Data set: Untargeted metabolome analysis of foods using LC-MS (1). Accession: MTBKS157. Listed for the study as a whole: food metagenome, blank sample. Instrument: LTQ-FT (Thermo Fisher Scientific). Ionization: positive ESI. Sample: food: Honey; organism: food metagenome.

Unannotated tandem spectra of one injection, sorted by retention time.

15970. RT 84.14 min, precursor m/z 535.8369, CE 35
mzs <- c(222.9581, 276.0837, 362.3457, 373.0991, 433.0568, 459.5098, 463.8087, 477.3372, 503.3314, 504.2796)
intensities <- c(10, 24, 11, 27, 7, 14, 21, 100, 17, 13)

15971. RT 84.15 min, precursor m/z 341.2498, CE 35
mzs <- c(307.2652, 325.2090)
intensities <- c(8, 100)

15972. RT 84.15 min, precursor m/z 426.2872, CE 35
mzs <- c(154.9031, 173.0152, 259.9121, 303.2441, 346.2562, 354.2332, 359.1922, 395.0197, 408.0218, 408.9113)
intensities <- c(8, 12, 14, 7, 14, 10, 66, 24, 100, 30)

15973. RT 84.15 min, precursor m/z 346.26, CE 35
mzs <- c(162.8321, 211.0981, 223.2035, 235.2308, 253.2909, 275.2127, 279.2605, 293.2270, 328.2595, 329.1501)
intensities <- c(18, 24, 22, 31, 22, 61, 87, 45, 100, 35)

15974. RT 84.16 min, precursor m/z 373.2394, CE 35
mzs <- c(214.9147, 239.1558, 273.3128, 281.2987, 282.9477, 311.1996, 324.6538, 345.0760, 355.3061, 356.3485)
intensities <- c(11, 18, 8, 19, 71, 8, 8, 12, 100, 16)

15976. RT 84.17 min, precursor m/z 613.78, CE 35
mzs <- c(323.1978, 358.1185, 373.3337, 407.1486, 423.9849, 508.1793, 549.3236, 559.2593, 595.3591, 596.3208)
intensities <- c(30, 20, 34, 28, 24, 26, 24, 18, 69, 100)

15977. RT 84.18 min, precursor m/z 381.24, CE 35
mzs <- c(245.2390, 290.9630, 309.9166, 363.2786, 364.3028)
intensities <- c(3, 4, 2, 100, 2)

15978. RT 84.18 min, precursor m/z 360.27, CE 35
mzs <- c(163.0262, 177.1192, 199.0527, 265.0124, 307.0787, 311.0255, 324.3439, 325.1177, 342.3332, 343.0636)
intensities <- c(11, 10, 8, 9, 13, 40, 14, 65, 100, 20)

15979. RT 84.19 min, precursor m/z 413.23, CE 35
mzs <- c(240.9483, 269.8482, 279.1201, 283.2287, 311.3806, 322.2726, 323.2116, 325.3194, 377.2228, 395.1964)
intensities <- c(17, 11, 12, 12, 17, 10, 11, 30, 14, 100)

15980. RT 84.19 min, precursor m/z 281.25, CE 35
mzs <- c(135.1402, 139.0634, 163.1362, 182.9663, 200.0296, 205.1912, 223.1121, 245.2087, 263.2933, 272.0607)
intensities <- c(9, 9, 14, 10, 17, 15, 13, 50, 100, 30)

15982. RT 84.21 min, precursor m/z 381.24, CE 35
mzs <- c(164.1088, 192.9129, 212.2508, 235.1434, 244.9984, 319.8719, 323.2527, 340.3273, 363.2618, 364.1184)
intensities <- c(11, 4, 7, 5, 9, 5, 9, 8, 100, 5)

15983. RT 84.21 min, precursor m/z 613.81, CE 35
mzs <- c(269.0510, 426.2961, 514.4584, 521.5316, 532.8054, 547.8129, 569.2969, 577.3675, 595.6087, 596.3350)
intensities <- c(16, 19, 16, 49, 63, 20, 17, 32, 88, 100)

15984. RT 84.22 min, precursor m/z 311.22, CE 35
mzs <- c(155.1372, 165.0770, 211.1425, 213.1082, 253.1334, 265.3016, 275.2056, 293.1384)
intensities <- c(2, 3, 3, 2, 3, 4, 11, 100)

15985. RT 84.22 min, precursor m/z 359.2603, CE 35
mzs <- c(165.1095, 195.1562, 235.1325, 270.2679, 310.6649, 311.2750, 324.8539, 329.0185, 341.3192, 342.2689)
intensities <- c(20, 39, 15, 16, 45, 14, 67, 17, 18, 100)

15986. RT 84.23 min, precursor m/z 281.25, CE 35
mzs <- c(121.0462, 161.1756, 191.0815, 199.1656, 200.0503, 245.2867, 250.0882, 259.3091, 263.2944, 272.1434)
intensities <- c(10, 13, 13, 15, 18, 69, 16, 9, 100, 30)

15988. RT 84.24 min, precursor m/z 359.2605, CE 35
mzs <- c(132.9986, 247.3053, 251.2480, 265.2448, 315.1272, 340.7274, 341.3769, 342.2558)
intensities <- c(2, 3, 29, 14, 3, 14, 100, 3)

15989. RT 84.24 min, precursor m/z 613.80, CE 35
mzs <- c(301.8872, 436.7377, 452.2343, 464.1719, 468.2802, 491.5967, 506.3837, 567.3373, 595.5447, 596.3782)
intensities <- c(13, 16, 25, 9, 27, 8, 37, 25, 100, 63)

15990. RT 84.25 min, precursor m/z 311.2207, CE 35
mzs <- c(138.9963, 180.9790, 185.0512, 221.1992, 223.1725, 253.0762, 265.1803, 275.2220, 282.7880, 293.1862)
intensities <- c(3, 3, 4, 4, 3, 10, 4, 16, 3, 100)

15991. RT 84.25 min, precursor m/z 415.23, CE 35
mzs <- c(267.1254, 273.3043, 324.2740, 325.1982, 327.2041, 340.2894, 379.0941, 395.2130, 397.3283, 398.2733)
intensities <- c(24, 16, 19, 28, 23, 16, 47, 14, 100, 29)

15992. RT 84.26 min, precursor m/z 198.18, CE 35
mzs <- c(81.0443, 82.9129, 95.0325, 96.8739, 106.8837, 114.1436, 121.0222, 125.0976, 134.9812, 180.0413)
intensities <- c(47, 100, 62, 86, 100, 45, 63, 49, 50, 71)

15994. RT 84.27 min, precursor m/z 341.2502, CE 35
mzs <- c(135.0942, 149.1830, 217.2296, 247.1825, 299.2667, 323.2523)
intensities <- c(2, 2, 2, 6, 4, 100)

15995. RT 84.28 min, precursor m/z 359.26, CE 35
mzs <- c(142.8771, 171.1336, 227.1472, 233.2855, 247.1536, 251.1830, 271.1901, 323.3483, 324.2018, 341.3284)
intensities <- c(3, 2, 3, 3, 6, 25, 3, 4, 2, 100)

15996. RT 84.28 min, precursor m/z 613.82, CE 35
mzs <- c(307.0935, 357.1506, 395.3485, 537.4100, 565.2393, 567.1276, 576.3359, 592.0016, 596.3325, 596.9965)
intensities <- c(22, 32, 34, 22, 22, 29, 30, 31, 100, 23)

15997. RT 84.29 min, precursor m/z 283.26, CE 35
mzs <- c(135.0550, 168.8972, 225.1467, 237.0784, 239.1930, 241.8414, 247.1616, 265.2182, 271.8378, 274.1413)
intensities <- c(9, 10, 11, 19, 7, 15, 35, 100, 6, 11)

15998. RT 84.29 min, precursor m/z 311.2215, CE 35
mzs <- c(97.1040, 167.1206, 177.1347, 225.1244, 239.0404, 252.8612, 255.1779, 267.1751, 275.1970, 293.2187)
intensities <- c(2, 3, 3, 4, 3, 3, 4, 3, 16, 100)

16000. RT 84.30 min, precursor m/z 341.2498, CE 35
mzs <- c(120.9905, 135.1306, 148.9221, 162.9071, 183.0595, 217.1855, 231.1013, 305.2037, 323.2405, 324.1602)
intensities <- c(3, 3, 4, 3, 2, 4, 4, 5, 100, 2)

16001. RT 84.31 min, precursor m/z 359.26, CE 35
mzs <- c(121.0751, 191.0508, 206.8773, 243.1770, 247.1343, 251.3062, 265.2468, 313.3610, 323.1646, 341.3185)
intensities <- c(5, 3, 4, 4, 10, 30, 23, 5, 9, 100)

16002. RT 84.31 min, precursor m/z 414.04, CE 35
mzs <- c(244.2399, 251.3054, 293.9973, 324.1119, 365.2997, 373.0341, 377.2380, 395.2452, 396.2213, 397.2527)
intensities <- c(13, 16, 12, 100, 15, 12, 17, 61, 30, 61)

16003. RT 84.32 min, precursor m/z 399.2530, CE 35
mzs <- c(241.1640, 269.2111, 277.2824, 283.1843, 285.1666, 297.2811, 299.2002, 311.2338, 313.2875, 381.3361)
intensities <- c(11, 15, 9, 30, 12, 40, 12, 56, 21, 100)

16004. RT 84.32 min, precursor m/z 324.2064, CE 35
mzs <- c(212.1608, 268.2478)
intensities <- c(2, 100)

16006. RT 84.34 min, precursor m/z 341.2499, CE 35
mzs <- c(120.9274, 149.1325, 189.2220, 216.9993, 231.1224, 245.2908, 247.2306, 295.1180, 305.3281, 323.3513)
intensities <- c(2, 2, 3, 2, 3, 3, 4, 2, 4, 100)

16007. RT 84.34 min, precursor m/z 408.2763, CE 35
mzs <- c(169.0874, 265.2130, 323.2592, 327.2409, 335.2042, 341.3397, 373.2614, 377.2561, 390.2455, 390.9829)
intensities <- c(13, 13, 48, 16, 16, 79, 16, 21, 100, 36)

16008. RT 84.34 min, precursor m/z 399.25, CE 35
mzs <- c(226.9033, 241.0760, 255.1989, 269.2699, 283.1616, 297.1816, 299.2804, 311.2885, 325.2369, 381.3361)
intensities <- c(11, 10, 21, 27, 12, 23, 12, 48, 11, 100)

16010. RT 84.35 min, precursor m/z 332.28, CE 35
mzs <- c(166.9507, 209.0728, 239.1317, 241.9527, 243.1815, 276.2755, 279.2711, 296.2741, 300.8211, 314.2458)
intensities <- c(21, 30, 17, 25, 23, 43, 74, 52, 70, 100)

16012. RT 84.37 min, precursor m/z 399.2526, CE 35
mzs <- c(228.1047, 255.1116, 269.1768, 283.2518, 285.0621, 297.3024, 299.3087, 311.3669, 325.2519, 381.2216)
intensities <- c(11, 17, 13, 10, 21, 50, 21, 41, 18, 100)

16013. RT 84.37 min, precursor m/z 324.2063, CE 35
mzs <- c(212.0620, 268.2049)
intensities <- c(3, 100)

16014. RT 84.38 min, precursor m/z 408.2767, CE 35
mzs <- c(201.1213, 265.1079, 267.1708, 318.9026, 322.1398, 323.3997, 341.3279, 343.2010, 390.0905, 391.0130)
intensities <- c(28, 22, 22, 51, 27, 48, 100, 40, 62, 50)

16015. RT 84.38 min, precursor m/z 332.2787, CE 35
mzs <- c(209.0940, 223.1241, 237.0460, 249.2790, 279.3363, 286.1646, 288.9856, 301.1741, 314.1719, 315.1498)
intensities <- c(12, 12, 19, 16, 56, 15, 18, 28, 100, 32)

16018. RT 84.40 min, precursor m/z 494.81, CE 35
mzs <- c(343.2409, 391.2555, 404.4831, 453.9081, 459.2876, 463.3113, 464.9982, 471.4960, 476.7153, 477.5516)
intensities <- c(3, 3, 3, 100, 4, 2, 2, 15, 6, 8)

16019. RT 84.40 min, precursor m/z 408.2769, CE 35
mzs <- c(257.1750, 285.1839, 318.3752, 318.9827, 323.3188, 341.3110, 355.3295, 366.9740, 390.3627, 391.1831)
intensities <- c(22, 20, 36, 17, 100, 84, 17, 18, 96, 35)

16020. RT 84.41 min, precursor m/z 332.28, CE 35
mzs <- c(183.0890, 194.9723, 222.8941, 223.9220, 265.1127, 279.1266, 296.9796, 310.2953, 314.0714, 315.1906)
intensities <- c(37, 90, 59, 33, 36, 100, 26, 29, 34, 30)

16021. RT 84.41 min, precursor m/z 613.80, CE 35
mzs <- c(489.8051, 495.4299, 505.0486, 552.8466, 553.7424, 567.2985, 594.8657, 595.5617, 596.2746, 597.1486)
intensities <- c(28, 34, 42, 42, 33, 28, 58, 62, 100, 43)

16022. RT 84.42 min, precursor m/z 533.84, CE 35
mzs <- c(256.9806, 306.3698, 359.3330, 361.2131, 362.2216, 370.9846, 383.2182, 413.0084, 474.3824, 515.4407)
intensities <- c(21, 19, 30, 20, 100, 19, 78, 34, 41, 88)

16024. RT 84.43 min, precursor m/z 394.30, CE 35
mzs <- c(136.0525, 271.2416, 323.1174, 341.2921, 345.4064, 358.1885, 376.2391, 377.4109, 379.3765, 384.8530)
intensities <- c(9, 34, 27, 100, 28, 24, 54, 13, 8, 19)

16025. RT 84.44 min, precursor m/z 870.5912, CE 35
mzs <- c(708.7817, 786.6694, 816.6909, 834.4057, 835.0599, 852.6345, 853.4103)
intensities <- c(2, 13, 8, 13, 2, 100, 3)

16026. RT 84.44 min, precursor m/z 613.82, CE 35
mzs <- c(307.3652, 445.8547, 452.7314, 523.0901, 568.1318, 577.9543, 595.6581, 596.3746, 604.3061, 605.4609)
intensities <- c(13, 14, 9, 12, 14, 16, 100, 68, 21, 21)

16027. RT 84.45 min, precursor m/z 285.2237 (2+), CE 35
mzs <- c(109.1455, 129.1262, 155.0605, 156.8641, 171.0498, 185.0926, 207.3181, 238.8411, 248.9765, 267.1971)
intensities <- c(5, 7, 4, 6, 8, 11, 3, 5, 5, 100)

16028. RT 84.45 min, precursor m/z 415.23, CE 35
mzs <- c(269.2798, 273.1176, 293.2716, 324.9623, 327.2392, 341.1547, 369.3701, 396.3780, 397.3875, 398.1878)
intensities <- c(21, 12, 25, 42, 38, 12, 14, 29, 100, 12)

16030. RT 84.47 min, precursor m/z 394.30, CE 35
mzs <- c(253.2424, 271.2852, 285.3173, 304.3114, 323.3441, 341.2195, 349.3382, 358.7825, 376.2888, 377.2476)
intensities <- c(8, 13, 8, 24, 9, 100, 11, 13, 73, 15)

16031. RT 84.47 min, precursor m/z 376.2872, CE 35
mzs <- c(239.1505, 285.9169, 294.8786, 316.0921, 327.2123, 330.3097, 335.1230, 341.1678, 358.1892, 358.9883)
intensities <- c(27, 27, 19, 32, 50, 20, 23, 100, 83, 35)

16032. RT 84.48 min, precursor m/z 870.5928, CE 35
mzs <- c(786.6481, 816.6815, 834.5340, 852.6132)
intensities <- c(10, 10, 13, 100)

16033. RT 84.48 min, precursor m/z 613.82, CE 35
mzs <- c(365.1696, 450.5460, 452.5028, 542.7815, 554.3036, 558.7941, 570.6255, 582.4685, 595.8297, 596.4766)
intensities <- c(29, 11, 17, 11, 23, 17, 66, 19, 100, 38)

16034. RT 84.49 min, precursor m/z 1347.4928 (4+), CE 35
mzs <- c(1885.1818, 1896.9166, 1935.0955, 1960.1141, 1970.7747, 1974.3431, 1980.5677, 1986.8654, 1995.2279, 1997.2014)
intensities <- c(23, 24, 35, 16, 37, 45, 100, 26, 65, 18)

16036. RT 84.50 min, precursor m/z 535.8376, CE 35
mzs <- c(274.8189, 335.1215, 399.3651, 473.7178, 478.0972, 518.4304, 519.2426, 520.9543)
intensities <- c(16, 9, 39, 25, 22, 62, 100, 9)

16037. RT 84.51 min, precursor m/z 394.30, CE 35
mzs <- c(271.0045, 285.1098, 302.1768, 327.3636, 339.1928, 341.3981, 345.0664, 352.9267, 376.2325, 377.2397)
intensities <- c(28, 17, 17, 20, 34, 79, 25, 52, 100, 67)

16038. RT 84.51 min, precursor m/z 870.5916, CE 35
mzs <- c(708.5069, 786.7263, 816.6562, 834.6482, 852.6709, 853.2817)
intensities <- c(4, 15, 6, 10, 100, 2)

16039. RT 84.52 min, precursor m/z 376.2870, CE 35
mzs <- c(131.0647, 241.2312, 299.0500, 304.8134, 312.9936, 327.0365, 341.1985, 348.2038, 358.1022, 359.1755)
intensities <- c(7, 8, 8, 6, 6, 32, 100, 7, 37, 34)

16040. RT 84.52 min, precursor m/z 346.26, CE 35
mzs <- c(122.9736, 127.0086, 190.9261, 226.0627, 236.1498, 250.9117, 279.2699, 293.3238, 328.2064, 328.9337)
intensities <- c(31, 16, 19, 21, 23, 19, 24, 73, 100, 45)

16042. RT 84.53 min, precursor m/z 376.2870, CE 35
mzs <- c(137.0853, 197.0348, 209.1551, 309.1503, 323.0326, 327.2828, 341.1416, 348.2600, 358.1989, 359.0194)
intensities <- c(6, 12, 8, 6, 7, 54, 100, 9, 39, 35)

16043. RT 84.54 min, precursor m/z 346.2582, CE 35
mzs <- c(173.1683, 176.9856, 211.2323, 253.2996, 256.1656, 269.2679, 279.1652, 293.2822, 328.1829, 329.0139)
intensities <- c(34, 30, 30, 28, 42, 31, 41, 96, 97, 100)

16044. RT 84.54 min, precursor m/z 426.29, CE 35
mzs <- c(215.2654, 261.7731, 265.1410, 300.1824, 349.1196, 351.2833, 380.2130, 408.2007, 411.3419, 417.0296)
intensities <- c(14, 22, 18, 12, 31, 9, 13, 100, 42, 24)

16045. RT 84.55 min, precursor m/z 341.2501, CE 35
mzs <- c(247.2001, 277.1486, 289.0977, 294.2343, 307.1751, 325.2919)
intensities <- c(3, 3, 3, 5, 5, 100)

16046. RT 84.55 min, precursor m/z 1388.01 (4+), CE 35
mzs <- c(1926.9838, 1936.3522, 1957.8790, 1974.7089, 1976.3557, 1977.2957, 1986.9874, 1987.8412, 1989.7122, 1992.8854)
intensities <- c(24, 31, 29, 56, 23, 100, 17, 18, 58, 18)

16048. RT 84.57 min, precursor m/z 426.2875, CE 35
mzs <- c(167.2052, 248.9733, 285.2959, 336.1341, 339.2751, 359.8879, 395.1270, 408.0268, 409.4266, 410.1974)
intensities <- c(7, 6, 6, 8, 8, 5, 7, 100, 6, 5)

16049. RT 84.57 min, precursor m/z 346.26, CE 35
mzs <- c(209.1671, 223.2014, 251.1886, 279.2834, 293.2530, 297.2051, 310.1626, 310.9332, 328.1720, 329.2064)
intensities <- c(19, 19, 21, 40, 36, 17, 25, 20, 100, 60)

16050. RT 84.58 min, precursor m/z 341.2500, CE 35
mzs <- c(247.1812, 252.9990, 301.3397, 307.2838, 325.2684)
intensities <- c(3, 3, 3, 7, 100)

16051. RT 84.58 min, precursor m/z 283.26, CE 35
mzs <- c(94.9280, 108.9505, 135.0193, 149.0959, 169.0372, 183.1357, 223.0277, 236.9514, 247.2618, 265.1390)
intensities <- c(7, 7, 13, 8, 10, 8, 7, 8, 36, 100)

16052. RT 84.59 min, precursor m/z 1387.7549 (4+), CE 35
mzs <- c(1846.8011, 1872.6647, 1887.5800, 1906.5886, 1924.0614, 1944.8954, 1949.0321, 1952.9618, 1963.9396, 1983.5526)
intensities <- c(37, 100, 45, 29, 42, 36, 72, 45, 61, 69)

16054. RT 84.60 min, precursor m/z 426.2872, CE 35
mzs <- c(161.1507, 179.0370, 261.1568, 306.2245, 341.9883, 368.1793, 388.1696, 394.9216, 408.2063, 409.3470)
intensities <- c(10, 8, 13, 8, 7, 9, 9, 7, 100, 11)

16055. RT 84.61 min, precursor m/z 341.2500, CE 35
mzs <- c(288.9430, 294.0851, 301.2491, 307.2929, 312.2913, 325.2236, 326.1135)
intensities <- c(3, 5, 3, 7, 4, 100, 3)

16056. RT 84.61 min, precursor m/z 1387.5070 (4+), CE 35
mzs <- c(1932.1727, 1945.0292, 1947.4965, 1953.1799, 1957.7234, 1962.7880, 1986.5477, 1992.4943, 1994.3519, 1996.7740)
intensities <- c(31, 22, 41, 8, 9, 100, 11, 48, 36, 7)

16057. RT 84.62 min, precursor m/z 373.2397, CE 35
mzs <- c(161.1133, 173.0627, 238.1215, 279.1973, 281.2381, 283.1812, 311.3372, 327.1782, 337.2033, 355.2576)
intensities <- c(7, 10, 7, 17, 18, 7, 7, 7, 13, 100)

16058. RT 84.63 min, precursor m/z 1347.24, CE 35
mzs <- c(536.9736, 953.4039)
intensities <- c(78, 100)

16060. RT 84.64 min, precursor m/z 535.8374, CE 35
mzs <- c(279.2827, 347.4161, 374.2100, 416.0136, 431.1857, 457.4133, 465.1566, 489.1507, 517.2112, 519.3513)
intensities <- c(36, 36, 27, 29, 37, 28, 46, 41, 100, 29)

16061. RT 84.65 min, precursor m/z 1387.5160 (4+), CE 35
mzs <- c(1876.5692, 1887.8964, 1925.9993, 1945.8920, 1962.1896, 1969.5819, 1978.8875, 1982.4232, 1985.1716, 1986.7498)
intensities <- c(17, 15, 40, 40, 34, 30, 100, 21, 15, 34)

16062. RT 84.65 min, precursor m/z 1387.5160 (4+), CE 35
mzs <- c(1873.3907, 1904.4825, 1934.8313, 1938.3474, 1951.7140, 1977.3456, 1980.6394, 1990.6552, 1991.9391, 1997.8409)
intensities <- c(62, 98, 42, 41, 83, 30, 52, 34, 29, 100)

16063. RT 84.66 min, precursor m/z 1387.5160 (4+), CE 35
mzs <- c(1810.3651, 1886.2162, 1956.5408, 1972.7770, 1977.4012, 1991.4012, 1993.2638, 1994.4680, 1995.3367, 1997.5753)
intensities <- c(28, 33, 24, 70, 26, 55, 32, 100, 67, 75)

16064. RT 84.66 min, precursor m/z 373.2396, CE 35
mzs <- c(161.0196, 237.2783, 259.2248, 276.8966, 279.0690, 281.2331, 283.1298, 342.1998, 354.6984, 355.3172)
intensities <- c(11, 11, 11, 6, 21, 18, 32, 7, 40, 100)

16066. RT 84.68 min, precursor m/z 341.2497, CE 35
mzs <- c(135.0917, 182.9639, 187.0580, 231.1268, 247.1213, 254.2651, 259.2444, 271.0832, 323.3062)
intensities <- c(3, 3, 2, 4, 7, 2, 3, 3, 100)

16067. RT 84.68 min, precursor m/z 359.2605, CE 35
mzs <- c(182.0267, 260.2949, 265.2940, 267.2762, 323.3356, 328.0302, 341.2830, 342.1545)
intensities <- c(5, 4, 8, 3, 2, 2, 100, 5)

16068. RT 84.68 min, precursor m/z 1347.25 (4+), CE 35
mzs <- c(1806.7433, 1922.6989, 1966.4503, 1968.0746, 1973.8289, 1979.6305, 1982.3126, 1983.6376, 1986.9954, 1992.3763)
intensities <- c(9, 9, 15, 9, 100, 9, 21, 21, 38, 8)

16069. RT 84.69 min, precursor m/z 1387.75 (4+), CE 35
mzs <- c(1843.6428, 1858.7416, 1936.0717, 1956.9348, 1961.5826, 1973.4445, 1980.2018, 1983.0017, 1997.2067, 1998.2672)
intensities <- c(15, 16, 16, 18, 26, 19, 100, 17, 55, 23)

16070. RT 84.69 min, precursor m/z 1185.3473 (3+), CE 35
mzs <- c(1888.7347, 1913.8534, 1937.8611, 1942.4088, 1950.2673, 1963.0511, 1966.3461, 1968.2772, 1989.7626, 1998.4329)
intensities <- c(15, 12, 100, 13, 17, 10, 8, 29, 29, 12)

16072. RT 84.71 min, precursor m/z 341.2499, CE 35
mzs <- c(120.9731, 135.0212, 161.0482, 187.0783, 231.0409, 247.2253, 305.2119, 323.2676)
intensities <- c(2, 3, 3, 2, 3, 6, 3, 100)

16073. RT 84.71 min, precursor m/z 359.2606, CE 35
mzs <- c(211.0892, 247.1194, 251.2664, 265.2641, 323.2301, 341.1696, 341.9622)
intensities <- c(3, 5, 22, 7, 3, 100, 6)

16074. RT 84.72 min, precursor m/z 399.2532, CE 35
mzs <- c(241.1064, 250.9464, 255.2671, 269.2799, 283.1642, 297.2052, 311.1834, 313.2675, 327.4076, 381.3583)
intensities <- c(19, 13, 12, 32, 37, 35, 61, 11, 16, 100)

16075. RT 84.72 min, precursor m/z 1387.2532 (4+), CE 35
mzs <- c(1894.5048, 1916.5994, 1921.5487, 1931.1501, 1969.9519, 1978.9630, 1992.0040, 1996.7670, 1999.2112, 1999.8152)
intensities <- c(15, 15, 41, 100, 53, 22, 16, 40, 24, 42)

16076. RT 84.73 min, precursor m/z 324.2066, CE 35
mzs <- c(268.1354, 306.2271)
intensities <- c(100, 2)

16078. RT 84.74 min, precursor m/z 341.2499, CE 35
mzs <- c(121.0115, 135.0278, 231.1334, 245.0956, 247.3042, 299.1175, 305.2415, 323.2663)
intensities <- c(3, 3, 3, 4, 9, 3, 5, 100)

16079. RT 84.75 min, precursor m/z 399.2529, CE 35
mzs <- c(255.1531, 268.1996, 269.2761, 271.0501, 282.0741, 283.2124, 297.1613, 299.2832, 311.2574, 381.3445)
intensities <- c(20, 17, 13, 13, 23, 20, 28, 28, 62, 100)

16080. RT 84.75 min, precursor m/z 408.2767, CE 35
mzs <- c(119.0287, 215.0383, 271.0092, 287.0944, 323.3374, 341.3198, 345.1170, 355.3066, 367.1729, 390.2439)
intensities <- c(14, 15, 40, 30, 40, 100, 11, 14, 14, 82)

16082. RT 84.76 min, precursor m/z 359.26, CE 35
mzs <- c(251.2701, 253.1239, 265.1534, 313.3015, 315.2346, 323.1519, 340.6582, 341.3646)
intensities <- c(17, 2, 11, 2, 5, 6, 12, 100)

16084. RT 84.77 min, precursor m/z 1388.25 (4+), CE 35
mzs <- c(1894.4050, 1934.3383, 1935.6824, 1969.8544, 1979.2526, 1983.0175, 1984.1003, 1986.3450, 1987.1155, 1995.7765)
intensities <- c(5, 15, 28, 15, 6, 43, 100, 37, 12, 25)

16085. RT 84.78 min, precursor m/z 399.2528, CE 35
mzs <- c(198.9403, 226.8686, 255.0674, 283.1630, 285.1359, 297.2061, 299.1637, 311.2479, 313.3669, 381.3565)
intensities <- c(8, 10, 15, 29, 13, 15, 9, 61, 13, 100)

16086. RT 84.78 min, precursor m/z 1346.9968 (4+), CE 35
mzs <- c(1890.7799, 1919.0764, 1957.6664, 1959.6862, 1965.7765, 1966.5413, 1967.3307, 1978.9174, 1985.4476, 1996.5022)
intensities <- c(21, 26, 57, 32, 27, 78, 36, 26, 91, 100)

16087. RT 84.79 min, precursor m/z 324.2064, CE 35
mzs <- c(212.0325, 268.2263, 306.1642)
intensities <- c(3, 100, 2)

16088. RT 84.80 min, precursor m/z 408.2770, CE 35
mzs <- c(157.1958, 265.3113, 297.2241, 323.2083, 337.3507, 341.2793, 359.2477, 362.6991, 390.2495, 391.0975)
intensities <- c(10, 22, 12, 49, 10, 85, 19, 10, 100, 25)

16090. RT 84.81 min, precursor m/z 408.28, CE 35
mzs <- c(193.0795, 227.8168, 243.2525, 285.2442, 288.2665, 341.2642, 355.1073, 390.1531, 390.7740, 391.4042)
intensities <- c(15, 20, 21, 19, 12, 51, 18, 100, 41, 16)

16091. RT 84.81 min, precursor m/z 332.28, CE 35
mzs <- c(183.1451, 194.8927, 206.1260, 220.9097, 225.2014, 279.2192, 297.2451, 301.3337, 314.2039, 315.0495)
intensities <- c(10, 12, 16, 23, 15, 56, 24, 9, 100, 16)

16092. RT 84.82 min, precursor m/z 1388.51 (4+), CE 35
mzs <- c(1945.8455, 1951.5559, 1952.2771, 1976.1854, 1979.9818, 1983.3088, 1986.6433, 1992.5110, 1995.6390, 1996.4465)
intensities <- c(16, 12, 20, 34, 13, 21, 12, 60, 100, 26)
